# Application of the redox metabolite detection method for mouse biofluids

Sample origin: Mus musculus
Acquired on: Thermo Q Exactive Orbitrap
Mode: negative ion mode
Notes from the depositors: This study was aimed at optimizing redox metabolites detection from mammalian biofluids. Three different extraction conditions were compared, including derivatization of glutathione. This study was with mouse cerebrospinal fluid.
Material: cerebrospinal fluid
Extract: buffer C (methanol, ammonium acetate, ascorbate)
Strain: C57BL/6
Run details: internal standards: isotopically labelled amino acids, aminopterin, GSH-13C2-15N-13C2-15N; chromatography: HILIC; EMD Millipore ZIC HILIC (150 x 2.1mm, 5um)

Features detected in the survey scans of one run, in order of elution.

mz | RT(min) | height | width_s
461.005 | 11.02 | 2.5e4 | 30
141.056 | 11.02 | 2.4e4 | 42
163.113 | 11.02 | 2.1e4 | 9
303.036 | 11.02 | 1.7e4 | 7
387.016 | 11.06 | 8.4e4 | 27
262.972 | 11.06 | 5.6e4 | 49
365.022 | 11.06 | 4.8e4 | 14
380.999 | 11.06 | 4.7e4 | 12
164.057 | 11.06 | 4.0e4 | 18
488.110 | 11.06 | 3.4e4 | 15
172.986 | 11.06 | 3.3e4 | 37
192.023 | 11.06 | 1.8e4 | 13
230.000 | 11.08 | 5.4e4 | 45
93.019 | 11.09 | 3.7e4 | 15
98.967 | 11.09 | 2.0e4 | 13
366.037 | 11.09 | 1.9e4 | 4
326.961 | 11.11 | 3.3e4 | 24
425.039 | 11.13 | 6.6e4 | 15
194.997 | 11.13 | 3.4e4 | 28
127.040 | 11.13 | 2.9e4 | 72
123.009 | 11.13 | 2.6e4 | 26
315.031 | 11.13 | 2.5e4 | 21
165.997 | 11.13 | 2.4e4 | 44
239.202 | 11.13 | 2.3e4 | 24
123.902 | 11.13 | 2.3e4 | 61
473.170 | 11.13 | 2.1e4 | 22
408.032 | 11.13 | 2.0e4 | 14
227.129 | 11.13 | 1.9e4 | 22
139.077 | 11.13 | 1.9e4 | 42
108.045 | 11.13 | 1.9e4 | 24
668.028 | 11.13 | 1.8e4 | 27
351.038 | 11.15 | 1.5e5 | 33
379.033 | 11.15 | 9.8e4 | 4
390.037 | 11.15 | 5.2e4 | 6
350.042 | 11.15 | 4.0e4 | 10
378.037 | 11.15 | 3.0e4 | 5
138.020 | 11.17 | 1.6e5 | 144
112.988 | 11.17 | 1.6e5 | 11
239.004 | 11.17 | 9.4e4 | 42
146.046 | 11.17 | 8.4e4 | 9
182.009 | 11.17 | 8.0e4 | 9
102.056 | 11.17 | 7.9e4 | 13
159.030 | 11.17 | 7.1e4 | 9
126.020 | 11.17 | 5.8e4 | 13
112.040 | 11.17 | 5.6e4 | 13
237.124 | 11.17 | 5.2e4 | 210
107.050 | 11.17 | 4.8e4 | 48
125.024 | 11.17 | 3.8e4 | 50
143.035 | 11.17 | 3.8e4 | 22
121.041 | 11.17 | 3.7e4 | 63
139.004 | 11.17 | 3.7e4 | 9
481.986 | 11.17 | 3.3e4 | 8
142.999 | 11.17 | 3.1e4 | 11
119.035 | 11.17 | 2.9e4 | 53
301.035 | 11.17 | 2.0e4 | 9
338.073 | 11.17 | 2.0e4 | 19
312.172 | 11.17 | 1.9e4 | 29
464.991 | 11.17 | 1.8e4 | 7
222.963 | 11.17 | 1.7e4 | 23
269.212 | 11.17 | 1.7e4 | 9
100.012 | 11.17 | 1.7e4 | 9
175.032 | 11.20 | 1.5e5 | 9
152.035 | 11.20 | 6.7e4 | 68
144.030 | 11.20 | 3.3e4 | 50
134.047 | 11.20 | 2.9e4 | 11
187.061 | 11.20 | 2.8e4 | 37
157.051 | 11.20 | 2.7e4 | 64
372.067 | 11.20 | 2.7e4 | 15
303.084 | 11.20 | 2.1e4 | 9
212.075 | 11.20 | 2.0e4 | 13
74.025 | 11.20 | 2.0e4 | 11
249.171 | 11.20 | 1.8e4 | 13
278.052 | 11.22 | 3.1e4 | 15
293.049 | 11.24 | 5.6e4 | 24
254.989 | 11.24 | 3.7e4 | 25
179.989 | 11.24 | 2.5e4 | 42
408.998 | 11.24 | 1.9e4 | 13
230.981 | 11.24 | 1.9e4 | 9
335.007 | 11.28 | 6.7e4 | 8
404.028 | 11.28 | 4.0e4 | 20
134.046 | 11.28 | 3.0e4 | 24
167.038 | 11.28 | 2.9e4 | 55
422.039 | 11.28 | 2.8e4 | 12
220.046 | 11.28 | 2.5e4 | 13
316.981 | 11.28 | 1.9e4 | 7
422.949 | 11.28 | 1.8e4 | 15
152.044 | 11.28 | 1.7e4 | 11
260.041 | 11.30 | 2.8e4 | 14
206.989 | 11.31 | 1.4e5 | 28
96.977 | 11.31 | 7.8e4 | 9
290.971 | 11.31 | 6.5e4 | 21
206.031 | 11.31 | 4.5e4 | 20
238.007 | 11.31 | 2.8e4 | 17
427.011 | 11.31 | 2.4e4 | 8
496.948 | 11.31 | 2.4e4 | 18
465.089 | 11.31 | 2.3e4 | 15
141.019 | 11.31 | 2.3e4 | 15
425.081 | 11.31 | 2.2e4 | 10
502.965 | 11.31 | 2.2e4 | 23
149.061 | 11.31 | 1.9e4 | 9
